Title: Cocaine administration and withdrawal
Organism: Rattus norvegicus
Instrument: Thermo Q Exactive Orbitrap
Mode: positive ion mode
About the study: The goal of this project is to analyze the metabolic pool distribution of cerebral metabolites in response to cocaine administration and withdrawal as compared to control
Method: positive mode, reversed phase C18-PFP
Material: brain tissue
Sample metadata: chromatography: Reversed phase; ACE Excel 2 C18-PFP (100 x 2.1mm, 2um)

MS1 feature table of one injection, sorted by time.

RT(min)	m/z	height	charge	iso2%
1.34	672.8	1.3e5	1	-
1.34	674.6	9.0e4	-	-
1.34	240.3	7.7e4	-	-
1.34	113.2	6.7e4	-	-
1.34	671.8	3.7e4	-	-
1.34	329.2	3.4e4	-	-
1.34	373.6	3.4e4	-	-
1.34	140.3	3.3e4	-	-
1.34	607.9	3.2e4	1	-
1.35	669.4	6.7e4	-	-
1.36	362.8	4.3e4	-	-
1.36	326.2	1.3e5	1	-
1.36	206.3	8.8e4	-	-
1.36	425.1	4.2e4	-	-
1.36	100.2	3.5e4	-	-
1.37	278.2	7.3e4	-	-
1.37	201.2	5.5e4	-	-
1.37	400.1	5.2e4	1	-
1.37	344.1	4.3e4	-	-
1.37	220.1	3.2e4	-	-
1.38	361.1	1.3e5	1	-
1.38	255.3	9.3e4	-	-
1.38	387.0	7.3e4	-	-
1.38	103.2	5.1e4	-	-
1.38	510.1	4.7e4	1	-
1.39	174.2	1.3e5	-	-
1.39	440.0	1.0e5	-	-
1.39	180.2	9.3e4	-	-
1.39	383.0	8.9e4	1	-
1.39	293.7	5.9e4	-	-
1.39	101.2	5.5e4	-	-
1.39	322.3	3.8e4	-	-
1.39	236.1	3.5e4	-	-
1.39	262.1	3.3e4	-	-
1.39	232.2	3.3e4	-	-
1.39	389.2	3.2e4	-	-
1.40	280.2	7.3e4	-	-
1.40	353.6	6.1e4	-	-
1.40	258.1	5.9e4	-	-
1.40	253.2	5.4e4	-	-
1.40	408.1	4.5e4	-	-
1.40	330.9	4.5e4	-	-
1.40	370.4	3.6e4	-	-
1.40	141.2	3.5e4	-	-
1.40	402.0	3.3e4	-	-
1.40	311.1	6.7e4	1	-
1.40	218.1	4.0e4	-	-
1.40	281.3	3.7e4	-	-
1.40	226.2	3.5e4	-	-
1.40	287.2	3.3e4	-	-
1.41	357.1	1.1e5	1	-
1.41	333.1	4.0e4	-	-
1.41	485.8	4.0e4	1	-
1.41	388.1	3.1e4	-	-
1.42	288.8	5.9e4	-	-
1.42	230.3	4.0e4	-	-
1.42	305.1	3.9e4	-	-
1.42	221.1	3.6e4	-	-
1.42	346.1	1.0e5	1	-
1.42	259.1	8.2e4	-	-
1.42	364.1	5.4e4	-	-
1.42	430.2	4.2e4	-	-
1.42	165.1	3.6e4	-	-
1.43	260.2	6.4e4	-	-
1.43	359.9	5.3e4	-	-
1.43	208.1	4.4e4	-	-
1.43	343.1	3.7e4	-	-
1.44	152.1	1.3e5	-	-
1.44	339.3	3.9e4	-	-
1.44	117.2	3.4e4	-	-
1.44	190.1	3.3e4	-	-
1.44	95.8	3.1e4	-	-
1.44	175.2	1.2e5	-	-
1.44	211.2	4.4e4	-	-
1.44	219.2	3.7e4	-	-
1.44	176.2	3.6e4	-	-
1.44	348.1	3.1e4	-	-
1.45	268.1	1.3e5	-	-
1.46	406.8	1.3e5	1	-
1.46	671.2	7.9e4	1	-
1.46	446.1	7.5e4	-	-
1.46	501.1	7.1e4	1	-
1.46	341.6	7.1e4	-	-
1.46	512.0	7.1e4	1	-
1.46	503.1	6.0e4	1	24
1.46	812.8	3.3e4	-	-
1.47	192.0	1.0e5	-	-
1.47	700.0	9.4e4	-	-
1.47	203.1	3.6e4	-	-
1.47	294.1	3.6e4	-	-
1.48	261.3	5.1e4	-	-
1.48	275.3	4.9e4	-	-
1.48	237.1	3.8e4	-	-
1.48	365.2	3.2e4	-	-
1.48	235.1	3.1e4	-	-
1.48	238.2	3.0e4	-	-
1.49	288.3	6.5e4	-	-
1.49	486.8	5.2e4	-	-
1.49	300.1	3.1e4	-	-
1.50	566.8	7.3e4	-	-
1.50	593.1	4.4e4	-	-
1.50	440.0	4.2e4	-	-
1.50	819.8	6.7e4	-	-
1.50	820.6	6.1e4	-	-
1.50	152.2	5.7e4	-	-
1.50	412.8	5.3e4	-	-
1.50	834.6	3.3e4	-	-
1.51	279.1	1.4e5	1	15
1.51	329.0	1.0e5	-	-
1.51	966.8	9.6e4	-	-
1.51	431.1	9.3e4	1	-
1.51	176.2	6.0e4	-	-
1.51	981.6	4.3e4	-	-
1.51	966.0	4.2e4	-	-
1.51	805.7	3.6e4	1	-
1.51	138.2	9.8e4	-	-
1.51	355.8	8.6e4	1	-
1.52	399.1	1.1e5	-	-
1.52	727.0	3.6e4	1	-
1.53	194.8	1.2e5	-	-
1.53	296.9	6.2e4	-	-
1.53	302.9	3.4e4	-	-
1.53	561.7	3.2e4	-	-
1.53	191.9	7.0e4	-	-
1.53	375.1	6.9e4	1	22
1.53	299.7	5.2e4	-	-
1.54	383.1	3.5e4	-	-
1.55	276.1	9.8e4	-	-
1.55	380.0	7.6e4	-	-
1.55	255.5	7.2e4	-	-
1.55	257.2	5.0e4	-	-
1.55	510.1	3.6e4	1	-
1.55	275.4	3.4e4	-	-
1.55	248.9	3.0e4	-	-
1.55	541.3	4.0e4	-	-
1.55	415.3	3.9e4	-	-
1.55	404.2	3.5e4	-	-
1.56	405.5	8.2e4	-	-
1.56	379.3	5.8e4	-	-
1.57	281.3	3.9e4	-	-
1.57	540.2	3.7e4	-	-
1.57	253.0	7.8e4	-	-
1.57	140.2	4.1e4	-	-
1.58	318.1	4.2e4	-	-
1.59	271.1	6.4e4	-	-
1.59	364.1	3.4e4	-	-
1.59	347.2	3.0e4	-	-
1.59	237.2	6.2e4	1	-
1.59	270.1	3.6e4	-	-
1.59	683.0	3.5e4	1	-
1.59	125.1	3.4e4	-	-
1.60	212.1	1.4e5	-	-
1.60	239.2	9.9e4	1	-
1.60	194.2	8.8e4	-	-
1.60	243.4	6.0e4	-	-
1.60	485.3	5.4e4	1	-
1.60	417.2	4.4e4	-	-
1.60	190.2	3.7e4	-	-
1.60	398.4	3.7e4	1	-
1.61	586.1	4.4e4	1	-
1.61	189.2	4.2e4	-	-
1.61	488.8	6.3e4	1	10
1.61	226.2	4.0e4	-	-
1.63	393.1	7.0e4	1	20
1.63	221.2	5.6e4	-	-
1.64	259.2	5.2e4	1	-
1.64	347.2	3.2e4	-	-
1.65	339.2	8.5e4	-	-
1.65	253.2	5.3e4	-	-
1.65	455.3	4.2e4	-	-
1.65	210.1	1.0e5	-	-
1.65	227.8	6.4e4	-	-
1.65	427.3	5.2e4	-	-
1.65	234.1	4.5e4	-	-
1.66	186.1	1.1e5	-	-
1.66	95.8	5.1e4	-	-
1.66	257.2	3.5e4	-	-
1.66	227.1	3.2e4	-	-
1.66	124.2	3.2e4	-	-
1.67	220.1	3.8e4	-	-
1.68	293.0	7.0e4	-	-
1.68	302.2	4.2e4	-	-
1.68	182.1	3.9e4	-	-
1.68	298.1	3.6e4	-	-
1.69	285.1	1.4e5	-	-
1.69	393.0	4.8e4	-	-
1.69	411.9	4.0e4	-	-
1.69	226.1	3.8e4	-	-
1.69	315.2	3.4e4	-	-
1.69	283.1	3.2e4	-	-
1.70	319.3	8.8e4	1	-
1.70	179.1	7.5e4	-	-
1.70	481.8	6.5e4	-	-
1.70	373.1	3.1e4	-	-
1.71	423.3	1.3e5	1	-
1.71	339.1	9.5e4	1	-
1.71	563.9	6.4e4	1	-
1.71	405.2	3.1e4	1	-
1.72	217.1	7.0e4	-	-
1.72	213.1	3.1e4	-	-
1.73	413.2	7.7e4	1	-
1.73	100.2	6.9e4	-	-
1.73	366.3	5.3e4	1	-
1.73	150.1	5.7e4	-	-
1.73	366.1	5.5e4	1	-
1.73	241.1	3.1e4	-	-
1.73	95.4	3.0e4	-	-
1.74	243.3	1.1e5	-	-
1.74	353.0	5.6e4	1	-
1.74	485.3	4.1e4	1	16
1.74	411.2	4.1e4	-	-
1.74	267.2	3.7e4	-	-
1.75	298.0	1.3e5	1	-
1.75	279.2	6.0e4	-	-
1.75	192.2	4.2e4	-	-
1.75	574.1	3.5e4	-	-
1.75	269.1	7.1e4	-	-
1.77	301.0	7.3e4	-	-
1.77	223.2	7.0e4	-	-
1.77	283.0	5.6e4	-	-
1.77	384.8	3.3e4	-	-
1.77	519.9	3.2e4	-	-
1.77	282.4	3.2e4	-	-
1.78	371.1	1.1e5	-	-
1.78	216.2	6.1e4	-	-
1.78	305.6	4.5e4	1	-
1.78	161.2	3.9e4	-	-
1.78	346.1	8.1e4	-	-
1.78	204.2	4.4e4	-	-
1.79	201.1	6.7e4	-	-
1.79	184.2	4.4e4	-	-
1.80	220.1	6.3e4	-	-
1.80	228.2	3.9e4	-	-
1.81	177.1	3.2e4	-	-
1.81	290.1	1.2e5	1	-
1.81	458.1	5.1e4	-	-
1.82	222.2	3.7e4	-	-
1.84	257.1	7.8e4	-	-
1.85	251.2	8.7e4	1	-
1.85	185.2	6.3e4	-	-
1.85	231.1	3.4e4	-	-
1.85	165.0	3.1e4	-	-
1.86	532.5	7.1e4	1	30
1.86	452.3	3.7e4	-	-
1.87	128.3	1.3e5	-	-
1.87	218.1	4.4e4	-	-
1.87	335.4	3.2e4	-	-
1.87	172.3	1.4e5	-	-
1.87	318.0	7.9e4	-	-
1.87	144.3	5.5e4	-	-
1.87	420.1	3.8e4	-	-
1.87	287.1	3.7e4	-	-
1.87	305.0	3.4e4	-	-
1.87	171.1	3.4e4	-	-
1.87	129.2	3.3e4	-	-
1.88	151.2	7.4e4	-	-
1.88	302.4	3.9e4	-	-
1.89	243.3	9.8e4	1	-
1.89	302.3	5.8e4	-	-
1.89	264.1	4.8e4	-	-
1.89	310.1	9.5e4	-	-
1.89	345.4	4.0e4	-	-
1.89	299.2	3.9e4	-	-
1.89	409.3	3.3e4	-	-
1.89	455.3	3.2e4	-	-
1.90	309.8	1.1e5	-	-
1.90	311.1	1.1e5	1	22
1.90	225.1	9.1e4	-	-
1.90	363.8	5.5e4	-	-
1.90	226.1	4.7e4	-	-
1.90	382.2	4.6e4	-	-
1.90	525.9	4.6e4	1	-
1.91	246.2	9.2e4	-	-
1.91	362.2	6.6e4	-	-
1.91	681.9	4.9e4	1	-
1.91	384.2	3.1e4	-	-
1.92	628.6	6.4e4	-	-
1.93	471.7	3.4e4	-	-
1.93	251.3	3.1e4	-	-
1.93	436.2	6.7e4	1	-
1.93	203.1	6.7e4	-	-
1.93	221.2	5.7e4	-	-
1.93	404.2	4.6e4	-	-
1.93	629.4	4.4e4	-	-
1.93	653.5	4.2e4	-	-
1.93	478.6	3.4e4	-	-
1.94	418.1	9.2e4	1	-
1.95	257.1	1.3e5	-	-
1.95	428.5	1.3e5	1	-
1.95	479.0	8.5e4	-	-
1.95	455.5	7.0e4	1	17
1.95	428.7	1.1e5	1	-
1.95	384.9	5.9e4	-	-
1.96	210.1	1.0e5	-	-
1.96	209.3	1.0e5	-	-
1.96	227.0	6.1e4	-	-
1.96	551.1	6.0e4	1	-
1.96	293.4	3.3e4	-	-
1.97	352.2	1.2e5	-	-
1.97	389.1	9.4e4	1	-
1.97	536.0	6.9e4	-	-
1.97	536.8	6.3e4	-	-
1.97	353.2	5.3e4	-	-
1.97	504.0	5.1e4	1	19
1.97	528.5	4.6e4	1	-
1.97	347.7	4.4e4	-	-
1.97	148.2	4.0e4	-	-
1.97	787.7	9.5e4	1	-
1.97	195.1	9.4e4	-	-
1.97	549.0	4.2e4	1	-
1.97	537.9	3.8e4	-	-
1.98	382.2	9.7e4	1	-
1.98	212.1	8.7e4	-	-
1.98	343.2	7.7e4	-	-
1.98	226.2	4.9e4	-	-
1.98	501.3	3.5e4	1	-
1.98	463.8	3.4e4	1	-
1.99	681.9	4.0e4	1	-
1.99	449.2	3.2e4	-	-
1.99	189.1	7.3e4	-	-
1.99	264.0	3.3e4	-	-
2.00	150.1	1.3e5	-	-
2.00	219.2	4.5e4	-	-
2.00	246.2	4.4e4	-	-
2.01	165.0	4.0e4	-	-
2.01	115.2	3.9e4	-	-
2.01	445.8	3.7e4	-	-
2.01	525.0	3.7e4	-	-
2.02	524.7	4.3e4	-	-
2.02	260.2	4.0e4	-	-
2.02	532.3	3.8e4	-	-
2.03	319.1	5.4e4	-	-
2.03	601.5	4.6e4	1	-
2.03	593.2	3.4e4	-	-
2.03	451.5	1.2e5	-	-
2.03	594.8	5.7e4	1	-
2.03	242.2	5.4e4	-	-
2.03	492.1	4.7e4	1	-
2.03	437.9	4.4e4	-	-
2.03	361.4	4.2e4	-	-
2.03	336.2	3.7e4	-	-
2.05	382.0	1.2e5	1	-
2.05	519.9	9.5e4	1	-
2.05	238.2	7.0e4	-	-
2.05	373.2	4.5e4	-	-
2.05	576.9	3.9e4	-	-
2.05	237.1	3.7e4	-	-
2.05	537.0	3.3e4	-	-
2.05	475.2	3.0e4	-	-
2.05	357.4	1.4e5	-	-
2.05	184.2	4.8e4	-	-
2.05	473.2	4.0e4	-	-
2.05	623.3	3.4e4	-	-
2.05	732.0	3.0e4	1	-
2.06	380.3	6.7e4	-	-
2.06	467.8	3.7e4	-	-
2.06	432.1	3.5e4	-	-
2.06	341.4	3.4e4	-	-
2.06	699.0	3.2e4	1	-
2.07	257.1	8.6e4	-	-
2.07	545.7	4.8e4	1	-
2.07	428.1	4.6e4	-	-
2.07	348.0	3.8e4	-	-
2.07	381.2	3.4e4	-	-
2.08	386.1	9.7e4	-	-
2.08	409.7	5.8e4	-	-
2.08	546.0	5.3e4	-	-
2.08	351.4	3.5e4	-	-
2.08	343.2	3.2e4	-	-
2.08	232.1	5.5e4	-	-
2.08	231.1	4.3e4	-	-
2.09	212.1	1.0e5	-	-
2.09	419.9	9.3e4	1	-
2.09	229.0	8.1e4	-	-
2.09	666.0	4.3e4	-	-
2.09	233.2	3.6e4	-	-
2.09	629.0	3.1e4	-	-
2.10	447.9	5.9e4	-	-
2.10	551.1	5.4e4	1	-
2.10	293.2	4.2e4	-	-
2.10	429.2	3.5e4	-	-
2.10	95.7	7.8e4	-	-
2.10	627.5	6.5e4	-	-
2.10	554.4	3.5e4	-	-
2.10	550.8	3.4e4	1	-
2.11	438.8	1.4e5	-	-
2.11	261.1	4.9e4	-	-
2.11	657.6	4.4e4	-	-
2.12	591.0	5.1e4	-	-
2.12	389.0	1.2e5	1	-
2.12	238.2	1.1e5	-	-
2.12	509.8	9.8e4	-	-
2.13	237.3	4.5e4	-	-
2.14	240.2	6.1e4	-	-
2.14	471.2	5.0e4	-	-
2.14	937.3	5.0e4	-	-
2.14	255.1	4.3e4	-	-
2.14	257.0	4.0e4	-	-
2.14	542.2	3.5e4	-	-
2.14	239.2	3.7e4	-	-
